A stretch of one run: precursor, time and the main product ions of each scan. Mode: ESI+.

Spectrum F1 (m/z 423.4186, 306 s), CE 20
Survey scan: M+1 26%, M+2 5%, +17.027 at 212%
big peaks, > 20 %: 107.0861 / 109.1025 / 121.1014 / 123.0829 / 123.1127 / 135.1158 / 153.1363 / 164.1557 / 184.0818 / 219.2165.

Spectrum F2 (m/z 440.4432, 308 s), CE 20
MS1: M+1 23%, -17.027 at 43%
big peaks, > 20 %: 121.1026 / 139.0995 / 153.1205 / 163.1521 / 167.1481 / 191.1804 / 205.1932 / 252.0956 / 278.8046 / 388.4094.

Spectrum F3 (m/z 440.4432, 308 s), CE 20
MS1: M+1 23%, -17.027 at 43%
big peaks, > 20 %: 109.1027 / 121.1085 / 123.1220 / 149.1306 / 153.1294 / 164.1584 / 167.1457 / 170.0147 / 205.2038 / 405.3976.

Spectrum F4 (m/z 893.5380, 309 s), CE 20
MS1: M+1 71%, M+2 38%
big peaks, > 20 %: 555.2239 / 556.2244 / 583.2173 / 614.2374 / 615.2406 / 616.2449 / 893.5361. mid-size peaks, 5–20 %: 557.2266 / 584.2225 / 617.2505.

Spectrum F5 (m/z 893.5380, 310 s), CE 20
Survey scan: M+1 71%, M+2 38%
big peaks, > 20 %: 555.2228 / 556.2269 / 557.2247 / 583.2167 / 614.2363 / 615.2431 / 616.2440 / 893.5402. mid-size peaks, 5–20 %: 584.2233 / 617.2454.

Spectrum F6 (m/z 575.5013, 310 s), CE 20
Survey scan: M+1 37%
big peaks, > 20 %: 109.0993 / 127.1097 / 137.1319 / 313.2923 / 575.5090. mid-size peaks, 5–20 %: 109.1037 / 123.1231 / 163.1457 / 221.2304 / 245.2130.

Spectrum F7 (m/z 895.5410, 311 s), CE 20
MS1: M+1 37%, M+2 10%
big peaks, > 20 %: 555.2222 / 556.2243 / 557.2228 / 584.2211 / 614.2365 / 615.2398 / 616.2441 / 617.2431 / 895.5421. mid-size peaks, 5–20 %: 583.2164.

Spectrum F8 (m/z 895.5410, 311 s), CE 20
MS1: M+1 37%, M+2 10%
big peaks, > 20 %: 555.2224 / 556.2253 / 557.2225 / 584.2187 / 614.2360 / 615.2412 / 616.2441 / 617.2415 / 895.5413. mid-size peaks, 5–20 %: 583.2177.

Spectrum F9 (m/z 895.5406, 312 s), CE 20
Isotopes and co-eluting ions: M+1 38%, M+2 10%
big peaks, > 20 %: 555.2221 / 556.2255 / 557.2248 / 584.2214 / 614.2368 / 615.2399 / 616.2437 / 617.2435 / 895.5428. mid-size peaks, 5–20 %: 583.2161.

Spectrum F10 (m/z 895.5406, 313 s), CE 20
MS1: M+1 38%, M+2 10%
big peaks, > 20 %: 555.2244 / 556.2274 / 557.2256 / 583.2194 / 584.2217 / 614.2383 / 615.2426 / 616.2451 / 617.2446 / 895.5447.

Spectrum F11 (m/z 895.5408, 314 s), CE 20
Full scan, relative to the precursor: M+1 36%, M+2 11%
big peaks, > 20 %: 555.2225 / 556.2261 / 557.2238 / 584.2188 / 614.2365 / 615.2407 / 616.2430 / 617.2438 / 895.5409. mid-size peaks, 5–20 %: 583.2175.

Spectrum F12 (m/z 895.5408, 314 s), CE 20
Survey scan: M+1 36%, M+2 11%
big peaks, > 20 %: 555.2229 / 556.2267 / 557.2250 / 584.2206 / 614.2363 / 615.2413 / 616.2438 / 617.2426 / 895.5433. mid-size peaks, 5–20 %: 583.2180.

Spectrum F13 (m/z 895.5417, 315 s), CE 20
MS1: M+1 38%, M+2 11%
big peaks, > 20 %: 555.2224 / 556.2249 / 557.2239 / 583.2159 / 584.2193 / 614.2336 / 615.2407 / 616.2435 / 617.2440 / 895.5416.

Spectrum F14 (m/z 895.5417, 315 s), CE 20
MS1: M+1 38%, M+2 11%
big peaks, > 20 %: 555.2224 / 556.2256 / 557.2233 / 584.2205 / 614.2361 / 615.2402 / 616.2423 / 617.2433 / 895.5403. mid-size peaks, 5–20 %: 583.2145.

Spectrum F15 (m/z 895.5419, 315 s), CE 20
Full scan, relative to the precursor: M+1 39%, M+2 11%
big peaks, > 20 %: 555.2224 / 556.2247 / 557.2239 / 584.2184 / 614.2343 / 615.2410 / 616.2433 / 617.2418 / 895.5414. mid-size peaks, 5–20 %: 583.2180.

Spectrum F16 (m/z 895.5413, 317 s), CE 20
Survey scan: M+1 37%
big peaks, > 20 %: 555.2222 / 556.2253 / 557.2244 / 584.2189 / 614.2363 / 615.2407 / 616.2436 / 617.2441 / 895.5413. mid-size peaks, 5–20 %: 583.2151.

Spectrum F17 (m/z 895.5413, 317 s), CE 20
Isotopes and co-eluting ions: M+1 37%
big peaks, > 20 %: 555.2221 / 556.2246 / 557.2234 / 584.2183 / 614.2356 / 615.2396 / 616.2421 / 617.2429 / 895.5403. mid-size peaks, 5–20 %: 583.2179.

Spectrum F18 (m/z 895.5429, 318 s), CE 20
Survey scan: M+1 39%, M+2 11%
big peaks, > 20 %: 555.2225 / 556.2244 / 557.2235 / 584.2220 / 614.2349 / 615.2400 / 616.2431 / 617.2429 / 895.5392. mid-size peaks, 5–20 %: 558.2274.

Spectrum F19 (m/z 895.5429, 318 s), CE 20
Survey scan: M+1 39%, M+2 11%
big peaks, > 20 %: 555.2211 / 556.2255 / 557.2225 / 584.2170 / 614.2347 / 615.2397 / 616.2416 / 617.2420 / 895.5431. mid-size peaks, 5–20 %: 583.2145.

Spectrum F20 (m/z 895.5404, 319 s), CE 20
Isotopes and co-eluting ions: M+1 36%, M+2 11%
big peaks, > 20 %: 555.2213 / 556.2249 / 557.2227 / 584.2188 / 614.2333 / 615.2402 / 616.2435 / 617.2415 / 895.5422. mid-size peaks, 5–20 %: 583.2142.

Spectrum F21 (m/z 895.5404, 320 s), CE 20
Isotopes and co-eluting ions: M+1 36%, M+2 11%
big peaks, > 20 %: 555.2238 / 556.2244 / 557.2225 / 584.2201 / 614.2418 / 615.2394 / 616.2434 / 617.2425 / 895.5435. mid-size peaks, 5–20 %: 558.2238.

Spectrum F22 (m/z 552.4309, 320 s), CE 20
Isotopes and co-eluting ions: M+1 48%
big peaks, > 20 %: 105.0714 / 121.1055 / 133.1058 / 145.1011 / 157.1055 / 159.1111 / 161.1293 / 177.1638 / 280.2022 / 460.3851.

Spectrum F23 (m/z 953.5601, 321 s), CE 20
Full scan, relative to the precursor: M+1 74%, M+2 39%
big peaks, > 20 %: 588.2549 / 615.2440 / 629.2190 / 630.2220 / 953.5613. mid-size peaks, 5–20 %: 589.2645 / 602.2399 / 616.2527 / 631.2200 / 675.2621.

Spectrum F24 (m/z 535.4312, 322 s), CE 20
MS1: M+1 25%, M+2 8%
big peaks, > 20 %: 109.1021 / 119.0866 / 121.1056 / 123.1155 / 131.0856 / 147.1179 / 171.1158 / 207.1100 / 208.1242 / 241.1826.

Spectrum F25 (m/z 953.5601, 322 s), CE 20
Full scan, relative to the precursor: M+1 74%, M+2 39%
big peaks, > 20 %: 588.2561 / 615.2526 / 629.2248 / 630.2271 / 631.2218 / 675.2620 / 953.5595. mid-size peaks, 5–20 %: 543.2208 / 589.2607 / 601.2299.

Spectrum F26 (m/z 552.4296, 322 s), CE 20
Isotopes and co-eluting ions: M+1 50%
big peaks, > 20 %: 119.0885 / 133.1035 / 145.1013 / 147.1178 / 156.0932 / 157.1030 / 159.1170 / 173.1339 / 175.1463 / 348.2646.

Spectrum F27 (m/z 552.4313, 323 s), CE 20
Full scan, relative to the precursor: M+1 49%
big peaks, > 20 %: 107.0862 / 119.0855 / 145.1038 / 157.1033 / 159.1244 / 171.1198 / 175.1151 / 210.1470 / 211.1484 / 460.3751.

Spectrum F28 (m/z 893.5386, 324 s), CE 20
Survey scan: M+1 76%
big peaks, > 20 %: 555.2219 / 556.2107 / 556.2362 / 557.2201 / 614.2355 / 615.2441 / 616.2411 / 617.2371 / 893.5361. mid-size peaks, 5–20 %: 583.2195.

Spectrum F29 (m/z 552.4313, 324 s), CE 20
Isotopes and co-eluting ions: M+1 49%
big peaks, > 20 %: 105.0722 / 119.0874 / 121.1031 / 133.1029 / 145.0975 / 159.1164 / 161.1325 / 171.1221 / 175.1442 / 460.3582.

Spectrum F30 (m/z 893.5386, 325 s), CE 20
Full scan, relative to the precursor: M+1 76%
big peaks, > 20 %: 555.2220 / 556.2137 / 556.2343 / 583.2260 / 614.2294 / 615.2433 / 616.2445 / 893.5338. mid-size peaks, 5–20 %: 557.2131 / 617.2415.

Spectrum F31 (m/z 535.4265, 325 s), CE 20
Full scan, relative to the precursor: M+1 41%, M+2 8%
big peaks, > 20 %: 105.0697 / 107.0902 / 119.0842 / 121.1033 / 123.1160 / 137.1405 / 145.1081 / 157.1025 / 171.1209 / 187.1501.

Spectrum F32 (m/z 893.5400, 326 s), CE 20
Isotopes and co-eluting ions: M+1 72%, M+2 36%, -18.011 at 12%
big peaks, > 20 %: 555.2225 / 556.2272 / 557.2250 / 583.2117 / 614.2347 / 615.2394 / 615.2603 / 616.2289 / 616.2584 / 893.5421.

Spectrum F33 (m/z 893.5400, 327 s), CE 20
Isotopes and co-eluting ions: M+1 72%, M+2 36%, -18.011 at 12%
big peaks, > 20 %: 555.2206 / 556.2298 / 614.2409 / 615.2454 / 616.2419 / 617.2571 / 893.5388. mid-size peaks, 5–20 %: 583.2017 / 583.2413 / 612.9172.

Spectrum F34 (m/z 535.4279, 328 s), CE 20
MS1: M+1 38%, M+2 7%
big peaks, > 20 %: 107.0903 / 119.0884 / 121.1077 / 133.1033 / 145.0981 / 147.1193 / 157.1012 / 183.1243 / 229.1884 / 269.2197.

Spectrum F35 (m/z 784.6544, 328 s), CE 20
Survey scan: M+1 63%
big peaks, > 20 %: 123.1231 / 149.1301 / 151.0821 / 151.1618 / 184.0740 / 184.0854 / 187.1502 / 191.0984 / 191.1174 / 749.6138.

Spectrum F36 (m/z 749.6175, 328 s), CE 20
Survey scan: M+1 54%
big peaks, > 20 %: 151.0801 / 191.1101 / 749.6137. mid-size peaks, 5–20 %: 109.1037 / 121.1043 / 123.1188 / 149.1364 / 205.1270 / 242.2010 / 383.2826.

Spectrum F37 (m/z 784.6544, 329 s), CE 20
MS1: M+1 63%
big peaks, > 20 %: 151.0772 / 159.1171 / 184.0775 / 685.4152. mid-size peaks, 5–20 %: 121.1031 / 123.1220 / 149.1332 / 189.1703 / 191.1063 / 750.6292.

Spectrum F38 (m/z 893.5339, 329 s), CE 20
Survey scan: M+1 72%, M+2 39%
big peaks, > 20 %: 555.2220 / 556.2197 / 614.2357 / 615.2394 / 616.2416 / 617.2457. mid-size peaks, 5–20 %: 557.2281. small peaks, ≤ 5 %: 481.1915.

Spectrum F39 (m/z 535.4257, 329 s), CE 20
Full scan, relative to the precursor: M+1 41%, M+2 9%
big peaks, > 20 %: 107.0883 / 109.1021 / 119.0886 / 119.0958 / 121.1036 / 123.1163 / 133.1032 / 145.1039 / 199.1547 / 203.1865.

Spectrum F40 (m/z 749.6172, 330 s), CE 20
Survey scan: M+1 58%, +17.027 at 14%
big peaks, > 20 %: 123.1201 / 147.1217 / 151.0708 / 151.0820 / 189.1749 / 191.1090 / 271.2550 / 529.4681 / 599.5468 / 749.6085.

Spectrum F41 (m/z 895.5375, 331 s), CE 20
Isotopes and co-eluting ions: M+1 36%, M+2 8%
big peaks, > 20 %: 555.2234 / 556.2245 / 557.2261 / 614.2338 / 615.2366 / 616.2391 / 617.2389. mid-size peaks, 5–20 %: 558.2249 / 618.2499 / 895.5377.

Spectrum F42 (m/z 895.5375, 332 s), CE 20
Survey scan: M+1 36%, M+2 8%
big peaks, > 20 %: 555.2233 / 556.2241 / 557.2215 / 614.2351 / 615.2392 / 616.2402 / 617.2426. mid-size peaks, 5–20 %: 482.1942 / 618.2429 / 895.5364.

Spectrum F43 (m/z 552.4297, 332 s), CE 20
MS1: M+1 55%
big peaks, > 20 %: 107.0918 / 119.0912 / 121.1039 / 133.1028 / 143.0876 / 145.1037 / 157.1053 / 197.1380 / 205.1661 / 460.3561.

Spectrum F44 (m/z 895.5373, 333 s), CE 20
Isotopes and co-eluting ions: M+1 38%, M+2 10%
big peaks, > 20 %: 555.2216 / 556.2249 / 557.2218 / 614.2337 / 615.2377 / 616.2386 / 617.2386. mid-size peaks, 5–20 %: 558.2276 / 618.2463 / 895.5363.

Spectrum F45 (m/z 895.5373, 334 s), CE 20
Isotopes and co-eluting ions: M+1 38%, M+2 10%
big peaks, > 20 %: 555.2214 / 556.2260 / 557.2239 / 614.2343 / 615.2350 / 616.2391 / 617.2427. mid-size peaks, 5–20 %: 558.2233 / 618.2449 / 895.5359.

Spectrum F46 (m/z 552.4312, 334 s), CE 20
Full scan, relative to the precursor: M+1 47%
big peaks, > 20 %: 133.1057 / 139.1158 / 147.1191 / 147.1300 / 159.1203 / 171.1186 / 197.1333 / 225.1615 / 313.1945 / 460.3372.

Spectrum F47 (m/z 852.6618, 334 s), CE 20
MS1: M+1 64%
big peaks, > 20 %: 184.0817 / 255.2105 / 395.3496 / 395.3789. mid-size peaks, 5–20 %: 139.1591 / 215.1767 / 255.2270 / 256.2133 / 269.2290 / 387.9505.

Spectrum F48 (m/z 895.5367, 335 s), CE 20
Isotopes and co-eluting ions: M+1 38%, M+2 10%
big peaks, > 20 %: 555.2216 / 556.2233 / 557.2244 / 614.2324 / 615.2341 / 616.2394 / 617.2407. mid-size peaks, 5–20 %: 558.2290 / 618.2450 / 895.5350.

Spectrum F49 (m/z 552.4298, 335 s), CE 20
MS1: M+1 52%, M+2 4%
big peaks, > 20 %: 119.0876 / 121.1047 / 123.1160 / 133.0648 / 133.0974 / 133.1096 / 157.1064 / 158.1009 / 169.1032 / 209.1407.

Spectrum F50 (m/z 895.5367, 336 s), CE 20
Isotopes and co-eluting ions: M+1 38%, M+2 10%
big peaks, > 20 %: 555.2198 / 556.2257 / 557.2233 / 614.2324 / 615.2374 / 616.2355 / 617.2437. mid-size peaks, 5–20 %: 558.2283 / 617.2147 / 895.5414.

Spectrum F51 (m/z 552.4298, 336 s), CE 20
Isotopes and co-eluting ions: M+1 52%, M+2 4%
big peaks, > 20 %: 113.0926 / 119.0921 / 145.1046 / 147.1169 / 175.1513 / 183.1171 / 199.1480 / 211.1425 / 217.1618. mid-size peaks, 5–20 %: 157.1086.

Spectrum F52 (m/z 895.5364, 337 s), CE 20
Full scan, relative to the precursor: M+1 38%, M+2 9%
big peaks, > 20 %: 555.2209 / 556.2247 / 557.2225 / 614.2352 / 615.2394 / 616.2405 / 617.2320. mid-size peaks, 5–20 %: 618.2490 / 893.5344 / 895.5416.

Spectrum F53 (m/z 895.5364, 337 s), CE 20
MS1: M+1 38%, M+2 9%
big peaks, > 20 %: 555.2211 / 556.2260 / 557.2249 / 614.2296 / 615.2383 / 616.2424 / 617.2419. mid-size peaks, 5–20 %: 618.2231 / 893.5396 / 895.5283.

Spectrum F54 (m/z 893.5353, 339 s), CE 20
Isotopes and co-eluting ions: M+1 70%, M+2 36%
big peaks, > 20 %: 555.2228 / 556.2289 / 614.2352 / 615.2250 / 615.2499 / 616.2335 / 893.5372. mid-size peaks, 5–20 %: 557.2255 / 616.2555 / 617.2397.

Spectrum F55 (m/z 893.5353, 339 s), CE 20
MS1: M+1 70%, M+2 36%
big peaks, > 20 %: 555.2192 / 556.2227 / 557.2130 / 614.2344 / 615.2358 / 616.2380 / 893.5375. mid-size peaks, 5–20 %: 583.2263 / 587.2579 / 617.2453.

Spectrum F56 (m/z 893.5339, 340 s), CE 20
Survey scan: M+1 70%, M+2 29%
big peaks, > 20 %: 555.2200 / 556.2291 / 557.2253 / 583.2115 / 614.2255 / 614.2444 / 615.2425 / 616.2238 / 616.2502 / 617.2314.

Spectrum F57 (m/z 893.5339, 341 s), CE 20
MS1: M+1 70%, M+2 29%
big peaks, > 20 %: 555.2269 / 556.2130 / 556.2369 / 614.2385 / 615.2355 / 616.2465 / 893.5337. mid-size peaks, 5–20 %: 555.1902 / 557.2217 / 617.2510.

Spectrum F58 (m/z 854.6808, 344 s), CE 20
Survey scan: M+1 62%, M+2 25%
big peaks, > 20 %: 135.1063 / 162.1429 / 184.0725 / 395.3522 / 397.3674 / 397.3898 / 398.3889. mid-size peaks, 5–20 %: 395.3727 / 398.3701 / 854.6693.

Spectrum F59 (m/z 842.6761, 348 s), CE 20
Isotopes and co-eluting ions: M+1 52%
big peaks, > 20 %: 184.0753 / 383.3647 / 384.3644 / 842.6646. mid-size peaks, 5–20 %: 135.1205 / 147.1170 / 161.1360 / 659.5855 / 662.6270. small peaks, ≤ 5 %: 285.2528.

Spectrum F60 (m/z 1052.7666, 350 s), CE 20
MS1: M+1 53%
big peaks, > 20 %: 145.1069 / 164.1409 / 335.2478 / 335.2664 / 595.4723 / 613.4507 / 1052.7610. mid-size peaks, 5–20 %: 261.2125 / 335.2329 / 613.4911.

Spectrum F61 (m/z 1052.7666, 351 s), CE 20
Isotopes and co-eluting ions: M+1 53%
big peaks, > 20 %: 261.2227 / 269.1961 / 335.2572 / 350.2730 / 613.4783 / 1052.7662. mid-size peaks, 5–20 %: 337.2666 / 405.2685 / 424.2565 / 614.4688.

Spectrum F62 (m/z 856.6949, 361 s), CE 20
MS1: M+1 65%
big peaks, > 20 %: 135.1104 / 184.0764 / 397.3832 / 398.3831. mid-size peaks, 5–20 %: 123.1205 / 147.1200 / 161.1353 / 217.1970 / 395.3707 / 714.6411.

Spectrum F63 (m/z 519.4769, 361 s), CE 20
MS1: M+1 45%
big peaks, > 20 %: 519.4755. small peaks, ≤ 5 %: 111.0107 / 127.0313 / 127.0430 / 140.0698 / 163.0840 / 239.1676 / 253.1817 / 281.2096 / 338.2668.

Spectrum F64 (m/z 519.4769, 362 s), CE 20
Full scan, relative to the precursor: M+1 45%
big peaks, > 20 %: 519.4747. small peaks, ≤ 5 %: 107.0829 / 111.0068 / 127.0371 / 135.1149 / 163.0848 / 197.1165 / 225.1457 / 226.1557 / 269.1698.

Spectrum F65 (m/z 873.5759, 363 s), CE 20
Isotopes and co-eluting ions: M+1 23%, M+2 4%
big peaks, > 20 %: 533.2512 / 534.2556 / 592.2651 / 593.2708 / 594.2754 / 871.5668 / 873.5743. mid-size peaks, 5–20 %: 535.2580 / 595.2773.

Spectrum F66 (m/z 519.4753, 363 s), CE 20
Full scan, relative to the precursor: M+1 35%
big peaks, > 20 %: 519.4773. small peaks, ≤ 5 %: 149.1001 / 167.0663 / 195.1114 / 209.1140 / 239.1802 / 267.1984 / 323.2497 / 337.2788 / 351.2870.

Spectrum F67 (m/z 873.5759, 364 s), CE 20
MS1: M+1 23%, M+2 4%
big peaks, > 20 %: 533.2535 / 534.2588 / 592.2667 / 593.2731 / 594.2781 / 871.5701 / 873.5781. mid-size peaks, 5–20 %: 535.2623 / 595.2802.

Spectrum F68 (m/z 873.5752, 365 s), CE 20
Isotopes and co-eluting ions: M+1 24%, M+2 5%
big peaks, > 20 %: 533.2527 / 534.2562 / 592.2650 / 593.2704 / 594.2766 / 871.5659 / 873.5740. mid-size peaks, 5–20 %: 535.2559 / 595.2781.

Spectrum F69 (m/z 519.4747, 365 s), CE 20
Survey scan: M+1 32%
big peaks, > 20 %: 519.4734. small peaks, ≤ 5 %: 121.1110 / 127.0425 / 195.1039 / 239.1672 / 267.2088 / 365.2949 / 435.3674 / 478.4445 / 479.4591.

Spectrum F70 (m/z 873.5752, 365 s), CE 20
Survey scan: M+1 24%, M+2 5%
big peaks, > 20 %: 533.2529 / 534.2563 / 592.2676 / 593.2720 / 594.2751 / 871.5697 / 873.5764. mid-size peaks, 5–20 %: 535.2578 / 595.2803.

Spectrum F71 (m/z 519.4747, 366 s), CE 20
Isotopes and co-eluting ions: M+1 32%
big peaks, > 20 %: 519.4778. mid-size peaks, 5–20 %: 226.1493. small peaks, ≤ 5 %: 139.0471 / 150.1322 / 164.1594 / 197.1176 / 225.1588 / 281.2062 / 309.2355 / 323.2381.

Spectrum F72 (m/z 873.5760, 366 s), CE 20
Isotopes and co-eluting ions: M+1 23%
big peaks, > 20 %: 533.2540 / 534.2568 / 592.2682 / 593.2728 / 594.2765 / 871.5693 / 873.5749. mid-size peaks, 5–20 %: 535.2598 / 595.2794.

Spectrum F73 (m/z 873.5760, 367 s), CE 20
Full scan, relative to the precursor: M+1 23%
big peaks, > 20 %: 533.2513 / 534.2551 / 592.2633 / 593.2705 / 594.2759 / 871.5679 / 873.5736. mid-size peaks, 5–20 %: 535.2568 / 595.2783.

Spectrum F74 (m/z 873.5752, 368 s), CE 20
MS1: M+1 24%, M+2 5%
big peaks, > 20 %: 533.2528 / 534.2561 / 592.2664 / 593.2723 / 594.2756 / 595.2783 / 871.5685 / 873.5748. mid-size peaks, 5–20 %: 535.2603.

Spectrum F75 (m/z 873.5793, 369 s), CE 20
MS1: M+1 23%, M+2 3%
big peaks, > 20 %: 533.2541 / 534.2568 / 592.2670 / 593.2729 / 594.2769 / 871.5703 / 873.5803. mid-size peaks, 5–20 %: 535.2608 / 595.2789.

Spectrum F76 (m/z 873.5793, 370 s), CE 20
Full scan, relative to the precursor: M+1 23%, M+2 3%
big peaks, > 20 %: 533.2542 / 534.2560 / 592.2636 / 593.2731 / 594.2774 / 871.5700 / 873.5745. mid-size peaks, 5–20 %: 535.2612 / 595.2824.

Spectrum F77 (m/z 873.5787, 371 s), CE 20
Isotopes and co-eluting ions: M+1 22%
big peaks, > 20 %: 533.2546 / 534.2596 / 592.2700 / 593.2746 / 594.2783 / 871.5701 / 873.5784. mid-size peaks, 5–20 %: 535.2608 / 595.2748. small peaks, ≤ 5 %: 595.3036.

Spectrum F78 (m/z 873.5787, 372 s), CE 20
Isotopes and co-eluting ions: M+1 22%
big peaks, > 20 %: 533.2528 / 534.2560 / 592.2676 / 593.2720 / 594.2765 / 871.5681 / 873.5771. mid-size peaks, 5–20 %: 535.2543 / 595.2824.

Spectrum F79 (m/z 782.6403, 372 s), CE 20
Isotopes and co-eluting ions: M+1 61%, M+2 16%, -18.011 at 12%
big peaks, > 20 %: 107.0838 / 109.1050 / 121.1108 / 151.0811 / 184.0746 / 189.1595 / 269.1481. mid-size peaks, 5–20 %: 173.1309 / 177.1008 / 189.0975.

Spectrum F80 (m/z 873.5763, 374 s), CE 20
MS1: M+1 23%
big peaks, > 20 %: 533.2548 / 534.2595 / 593.2734 / 594.2776 / 595.2796 / 871.5688 / 873.5768. mid-size peaks, 5–20 %: 592.2672. small peaks, ≤ 5 %: 535.2634.

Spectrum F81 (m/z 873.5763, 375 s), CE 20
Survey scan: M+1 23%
big peaks, > 20 %: 533.2541 / 534.2579 / 592.2713 / 593.2740 / 594.2802 / 595.2809 / 871.5747 / 873.5791. mid-size peaks, 5–20 %: 535.2616. small peaks, ≤ 5 %: 596.2915.

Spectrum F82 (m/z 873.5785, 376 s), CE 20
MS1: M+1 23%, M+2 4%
big peaks, > 20 %: 533.2561 / 534.2585 / 592.2708 / 593.2750 / 594.2775 / 595.2814 / 871.5739 / 873.5804.

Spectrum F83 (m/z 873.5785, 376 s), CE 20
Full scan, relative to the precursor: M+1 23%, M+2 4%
big peaks, > 20 %: 533.2532 / 534.2551 / 592.2676 / 593.2731 / 594.2772 / 595.2824 / 871.5710 / 873.5744.

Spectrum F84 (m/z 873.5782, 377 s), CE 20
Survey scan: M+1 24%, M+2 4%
big peaks, > 20 %: 533.2553 / 534.2551 / 593.2739 / 594.2770 / 871.5725 / 873.5762. mid-size peaks, 5–20 %: 592.2690 / 595.2798. small peaks, ≤ 5 %: 535.2598.

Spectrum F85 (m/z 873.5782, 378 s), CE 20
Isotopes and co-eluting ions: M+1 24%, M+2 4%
big peaks, > 20 %: 533.2527 / 592.2675 / 593.2733 / 594.2794 / 871.5696 / 873.5762. mid-size peaks, 5–20 %: 534.2585 / 595.2786.

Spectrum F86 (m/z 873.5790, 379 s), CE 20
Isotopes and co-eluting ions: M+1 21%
big peaks, > 20 %: 533.2515 / 534.2558 / 593.2726 / 594.2778 / 871.5694 / 873.5781. mid-size peaks, 5–20 %: 592.2664 / 595.2690 / 595.2923.

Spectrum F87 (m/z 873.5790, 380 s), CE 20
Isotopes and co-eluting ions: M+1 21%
big peaks, > 20 %: 533.2540 / 592.2684 / 593.2739 / 594.2775 / 871.5702 / 873.5797. mid-size peaks, 5–20 %: 534.2574 / 595.2795. small peaks, ≤ 5 %: 184.0737.

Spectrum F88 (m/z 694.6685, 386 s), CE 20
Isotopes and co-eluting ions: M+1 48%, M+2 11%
big peaks, > 20 %: 262.2570 / 263.2578 / 280.2576 / 676.6519 / 677.6556 / 677.6818 / 694.6591. mid-size peaks, 5–20 %: 299.2807 / 316.2900 / 658.6465.

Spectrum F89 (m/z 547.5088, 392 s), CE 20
big peaks, > 20 %: 547.5099. small peaks, ≤ 5 %: 109.1096 / 127.0427 / 139.0411 / 155.0701 / 195.1174 / 223.1311 / 253.1880 / 337.2749 / 463.4111.

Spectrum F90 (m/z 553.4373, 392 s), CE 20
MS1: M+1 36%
big peaks, > 20 %: 107.0876 / 109.1033 / 119.0866 / 121.0965 / 121.1044 / 133.0949 / 143.0920 / 169.1058 / 185.1305 / 195.1152.

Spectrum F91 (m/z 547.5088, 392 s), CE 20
big peaks, > 20 %: 547.5076. small peaks, ≤ 5 %: 127.0454 / 149.0966 / 169.0867 / 211.1334 / 253.1772 / 253.1893 / 295.2285 / 337.2818 / 521.4539.

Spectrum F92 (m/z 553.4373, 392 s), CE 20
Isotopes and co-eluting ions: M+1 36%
big peaks, > 20 %: 105.0694 / 121.1036 / 133.0977 / 133.1070 / 134.1003 / 147.1180 / 159.1167 / 208.1211 / 223.1503 / 228.1810.

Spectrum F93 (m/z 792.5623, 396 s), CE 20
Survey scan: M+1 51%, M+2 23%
big peaks, > 20 %: 201.1668 / 250.9992 / 284.2779 / 334.2795 / 336.3039 / 422.1528 / 613.5027 / 683.4129 / 715.5608. mid-size peaks, 5–20 %: 334.2612.

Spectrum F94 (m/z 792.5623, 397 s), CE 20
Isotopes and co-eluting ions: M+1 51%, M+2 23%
big peaks, > 20 %: 115.8629 / 151.1528 / 237.1803 / 237.7446 / 261.2369 / 335.2691 / 336.2769 / 337.2947 / 389.2096 / 763.4552.

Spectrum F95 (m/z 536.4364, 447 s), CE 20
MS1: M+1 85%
big peaks, > 20 %: 105.0710 / 107.0877 / 119.0845 / 121.0998 / 133.0979 / 157.1006 / 177.1642 / 197.1342 / 211.1485 / 444.3816.

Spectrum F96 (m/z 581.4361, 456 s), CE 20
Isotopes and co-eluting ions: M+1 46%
big peaks, > 20 %: 107.0863 / 119.0812 / 131.0847 / 133.1021 / 145.1052 / 147.1192 / 177.1620 / 197.1284 / 201.1633 / 321.2694.

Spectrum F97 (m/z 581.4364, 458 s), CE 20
big peaks, > 20 %: 119.0873 / 131.0854 / 148.1224 / 171.1181 / 175.1474 / 183.1077 / 189.1678 / 201.1680 / 209.1347 / 269.2373.

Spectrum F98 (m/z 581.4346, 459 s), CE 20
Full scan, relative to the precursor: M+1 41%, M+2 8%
big peaks, > 20 %: 121.0992 / 123.1160 / 143.0837 / 145.1033 / 147.1153 / 157.1015 / 159.1176 / 175.1467 / 211.1501 / 235.1446.

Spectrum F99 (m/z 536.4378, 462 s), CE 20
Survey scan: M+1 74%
big peaks, > 20 %: 105.0695 / 109.1017 / 119.0876 / 121.0997 / 145.1004 / 171.1186 / 175.1481 / 177.1648 / 203.1776 / 444.3860.

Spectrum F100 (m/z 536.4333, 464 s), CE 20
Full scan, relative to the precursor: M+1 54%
big peaks, > 20 %: 105.0721 / 119.0834 / 121.1008 / 131.0835 / 157.0992 / 159.1234 / 169.1021 / 171.1136 / 185.1306 / 444.3604.

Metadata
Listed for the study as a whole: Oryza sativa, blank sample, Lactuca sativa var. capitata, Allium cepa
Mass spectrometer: Waters Xevo G2 Q-Tof
Run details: growth med: soil (promix and vermiculite); organism: Glebionis coronaria; tissue: leaf, stem
Dataset: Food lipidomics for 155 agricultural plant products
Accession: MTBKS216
